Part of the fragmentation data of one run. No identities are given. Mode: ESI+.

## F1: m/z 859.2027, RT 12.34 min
MZ: [96.9912,211.2003,252.7379,274.9189,321.1822,531.5422,547.5884,583.2514,603.2156,622.2692,833.1429,840.5188,859.2006]
I: [6,6,7,6,6,6,6,23,11,5,6,6,100]

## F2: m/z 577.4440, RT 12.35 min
MZ: [320.2248,325.1616,326.1648,338.2346,405.2244,577.4424]
I: [2,13,2,1,1,100]

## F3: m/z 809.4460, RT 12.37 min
MZ: [270.9850,273.1795,299.1951,329.0263,453.2781,555.2187,555.3367,556.2221,581.2342,582.2380,809.4418]
I: [17,6,8,8,2,100,3,18,53,12,82]

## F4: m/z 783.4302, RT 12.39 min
MZ: [270.9849,273.1793,329.0272,555.2191,556.2219,783.4268]
I: [9,9,4,100,22,48]

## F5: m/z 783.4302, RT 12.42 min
MZ: [270.9854,273.1796,288.9948,329.0265,555.2197,556.2228,783.4275]
I: [11,9,2,5,100,22,44]

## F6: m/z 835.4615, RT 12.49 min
MZ: [66.9925,107.1291,114.0183,161.8994,183.9296,270.9856,279.1214,297.1812,301.2112,329.0286,393.4209,420.6941,523.5026,555.2182,579.2181,581.2357,583.2496,589.4692,607.2471,760.2569,793.0087,835.4592]
I: [4,4,4,4,4,17,4,8,5,14,5,4,4,22,53,26,90,4,12,4,4,100]

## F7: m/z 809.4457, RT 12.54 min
MZ: [270.9851,273.1793,288.9944,299.1966,313.2706,329.0269,548.4715,555.2192,556.2188,581.2350,809.4421]
I: [17,6,3,10,3,7,2,100,5,65,99]

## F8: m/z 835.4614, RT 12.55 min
MZ: [96.0276,96.9992,108.0750,182.8358,258.0632,270.9855,285.2455,288.9947,297.1787,301.2130,329.0277,346.8013,445.0697,555.2177,567.2446,579.2191,581.2359,583.2510,607.2502,684.2539,811.1461,835.4558]
I: [5,4,5,5,8,26,5,8,11,8,16,5,5,21,5,64,25,100,9,5,6,100]

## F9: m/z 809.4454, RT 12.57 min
MZ: [251.2362,270.9850,273.1789,288.9983,299.1936,300.0758,329.0266,453.2823,526.2657,555.2190,556.2211,581.2345,582.2347,809.4425]
I: [3,16,7,4,9,2,8,3,2,100,5,62,4,93]

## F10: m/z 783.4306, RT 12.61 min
MZ: [227.1995,270.9847,273.1791,288.9957,329.0280,555.2191,556.2227,783.4269]
I: [3,10,8,2,5,100,12,51]

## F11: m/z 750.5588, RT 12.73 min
MZ: [97.8534,135.9857,169.9102,251.8838,258.2793,274.0352,300.8122,327.0763,344.0121,451.3982,453.2173,491.2523,503.8791,561.8694,579.3586,622.4056,705.4989]
I: [3,3,3,3,3,5,3,19,3,3,65,4,3,4,100,5,53]

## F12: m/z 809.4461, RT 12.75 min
MZ: [230.9929,270.9854,273.1792,288.9952,299.1947,329.0260,453.2807,555.2192,556.2218,581.2352,582.2349,809.4425]
I: [2,20,10,5,12,11,2,100,7,77,7,96]

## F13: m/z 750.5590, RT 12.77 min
MZ: [68.8882,70.0724,77.0996,107.0603,177.0506,203.0175,240.2268,244.8660,272.7957,322.2863,327.0779,339.8269,377.8491,388.0714,409.0845,426.8197,453.2169,568.3350,579.3575,671.5544,705.4970,743.2365]
I: [3,3,4,3,3,4,4,4,4,3,26,4,4,3,3,3,84,4,100,4,64,3]

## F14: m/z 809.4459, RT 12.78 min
MZ: [270.9855,273.1787,288.9975,299.1944,329.0259,555.2188,556.2207,581.2346,582.2355,809.4423]
I: [15,7,3,9,7,100,5,79,5,93]

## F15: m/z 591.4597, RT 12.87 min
MZ: [311.1455,312.1492,365.1724,591.4575]
I: [13,1,1,100]

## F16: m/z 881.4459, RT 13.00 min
MZ: [270.9853,288.9953,321.1797,323.1948,329.0271,427.2549,501.2791,503.2042,575.8177,603.2194,604.2198,605.2349,606.2292,706.6773,881.4413]
I: [23,4,12,16,13,2,2,2,3,100,6,65,3,2,80]

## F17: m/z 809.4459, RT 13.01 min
MZ: [55.0296,76.9649,159.0894,270.9855,272.7265,273.1788,299.1955,329.0289,403.0931,438.4135,453.2781,503.9795,550.9435,555.2197,581.2345,583.4355,583.9570,659.7468,691.3372,721.0290,765.5106,809.4420]
I: [2,2,3,17,2,9,11,8,2,3,3,3,3,100,80,3,3,2,3,3,3,96]

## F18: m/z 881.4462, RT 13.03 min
MZ: [230.9943,270.9849,288.9966,321.1794,323.1941,329.0265,501.2799,603.2190,604.2241,605.2349,606.2361,626.6608,650.3646,881.4429]
I: [3,27,5,15,16,14,3,100,12,70,9,2,3,75]

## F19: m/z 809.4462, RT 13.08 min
MZ: [84.8772,110.0908,118.9984,270.9846,273.1795,288.9952,299.1977,327.2870,329.0261,348.9857,384.2741,469.2757,555.2188,581.2346,680.5945,703.2337,751.5222,809.4425]
I: [3,4,3,18,9,5,11,3,11,3,3,3,100,88,3,3,8,86]

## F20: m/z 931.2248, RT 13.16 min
MZ: [60.9019,126.9395,297.0673,322.9909,359.9921,373.2429,447.1246,590.9743,657.8467,777.5620,900.5174,900.7131,927.4921,929.2062,931.2215]
I: [1,1,1,1,1,1,1,1,1,1,1,1,1,3,100]

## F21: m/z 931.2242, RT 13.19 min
MZ: [94.0990,140.8712,144.8381,215.7638,233.1496,241.9876,242.1684,251.7503,264.0443,297.2554,363.0489,416.8034,466.6877,490.4132,493.9517,569.6553,712.5317,816.5757,931.2216]
I: [1,1,1,1,1,1,1,1,1,1,1,1,1,1,1,1,1,1,100]

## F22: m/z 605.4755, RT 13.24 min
MZ: [325.1613,329.0275,605.4760]
I: [14,1,100]

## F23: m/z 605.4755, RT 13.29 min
MZ: [51.0124,51.8947,68.0141,87.9711,140.0121,148.0075,213.0422,225.8434,240.2862,325.1607,329.0250,376.0356,402.2708,470.2008,475.3349,596.7852,605.4735]
I: [13,17,14,14,16,17,17,17,16,35,17,16,16,19,29,19,100]

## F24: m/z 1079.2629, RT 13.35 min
MZ: [68.0746,74.8811,145.9144,209.9099,216.0690,311.6725,339.0266,405.2309,484.2389,565.5904,843.4259,898.8425,908.1160,1079.2583]
I: [2,2,2,2,3,3,2,3,2,2,3,2,3,100]

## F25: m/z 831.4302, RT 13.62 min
MZ: [230.9904,270.9852,273.1795,288.9966,321.1790,322.1805,329.0262,555.2188,556.2222,603.2188,604.2228,831.4263]
I: [2,22,9,3,12,2,13,100,19,68,11,75]

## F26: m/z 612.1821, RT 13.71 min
MZ: [91.0569,114.0728,149.0444,167.0549,221.0836,239.0942,240.0950,241.0912,285.0085,286.0092,287.0079,299.0607,300.0613,301.0585,303.0192,305.0174,355.0688,356.0692,357.0668,373.0793,375.0772,420.9923]
I: [41,10,11,28,12,53,15,24,26,11,19,38,17,34,14,12,65,39,100,9,14,20]

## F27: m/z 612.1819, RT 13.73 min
MZ: [91.0570,149.0445,167.0551,221.0838,239.0946,240.0953,241.0915,268.9771,285.0089,286.0091,287.0084,299.0610,300.0615,301.0586,303.0197,305.0183,355.0692,356.0698,357.0671,373.0795,375.0778,420.9927]
I: [40,10,27,13,49,16,25,9,23,9,17,39,16,31,13,9,61,39,100,9,15,17]

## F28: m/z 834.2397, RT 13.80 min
MZ: [91.0568,149.0440,167.0548,221.0834,225.0423,239.0940,240.0954,241.0909,285.0080,299.0605,300.0610,301.0585,303.0175,344.9751,346.9722,355.0683,356.0695,357.0663,359.0268,360.0258,361.0248,373.0799]
I: [29,17,58,19,29,83,22,19,22,100,37,35,11,16,10,77,44,50,40,18,22,14]

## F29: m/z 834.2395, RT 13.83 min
MZ: [91.0568,149.0445,167.0548,221.0836,225.0422,239.0943,240.0947,241.0911,285.0089,299.0605,300.0615,301.0582,344.9747,355.0688,356.0697,357.0667,359.0269,360.0279,361.0253,373.0785,415.0359,417.0349]
I: [29,21,59,20,30,89,25,21,22,100,39,43,16,92,48,62,45,25,28,14,14,15]

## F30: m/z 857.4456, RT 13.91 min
MZ: [65.0826,70.8795,140.0007,148.9902,149.9910,270.9852,329.0255,347.1941,435.1069,555.2191,629.2338,636.4174,661.1418,695.9865,780.3760,834.4045,857.4421]
I: [2,2,3,2,3,12,8,13,3,100,24,4,2,2,4,2,51]

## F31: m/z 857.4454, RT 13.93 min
MZ: [152.8578,164.9203,182.8384,198.9753,268.0899,270.9854,273.1798,289.0018,299.1993,329.0271,347.1941,355.2234,373.2340,555.2189,556.2255,581.2352,603.2170,629.2326,631.4251,636.4176,675.4456,857.4440]
I: [2,4,2,4,2,12,2,3,2,10,11,2,4,100,2,9,6,24,5,7,3,49]

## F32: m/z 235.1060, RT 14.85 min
MZ: [111.0532,119.0851,131.9734,151.0385,161.0957,175.0743,175.1107,175.1471,177.0909,179.1063,189.0902,189.1279,193.1212,207.1005,211.9282,217.0849,217.1209,235.1049]
I: [18,2,1,51,2,2,2,2,2,8,3,4,1,1,1,3,3,100]

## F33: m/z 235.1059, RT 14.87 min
MZ: [111.0531,149.0947,151.0384,151.0741,161.0589,161.0949,175.0733,175.1101,179.1058,189.0896,189.1262,193.1212,203.0682,207.0999,211.9266,217.0469,217.0842,217.1214,235.1044]
I: [15,1,51,2,2,2,2,2,7,2,2,2,1,2,2,1,3,4,100]

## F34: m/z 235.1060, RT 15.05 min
MZ: [111.0531,121.0993,133.1003,147.1159,151.0384,151.0742,161.0945,171.1152,175.0742,175.1118,175.1475,179.0684,179.1060,189.0900,189.1261,193.0841,193.1208,207.0993,207.1372,217.0843,217.1209,235.1044]
I: [17,1,1,2,47,1,1,1,2,3,1,1,7,2,2,1,2,1,1,2,4,100]

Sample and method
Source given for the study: environmental samples
Mass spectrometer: LTQ Orbitrap Elite
Latitude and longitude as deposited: 32.87 N, 117.26 W
Extract: PPL solid-phase extraction
Setting: pier ocean water
Material: seawater or river water
Method: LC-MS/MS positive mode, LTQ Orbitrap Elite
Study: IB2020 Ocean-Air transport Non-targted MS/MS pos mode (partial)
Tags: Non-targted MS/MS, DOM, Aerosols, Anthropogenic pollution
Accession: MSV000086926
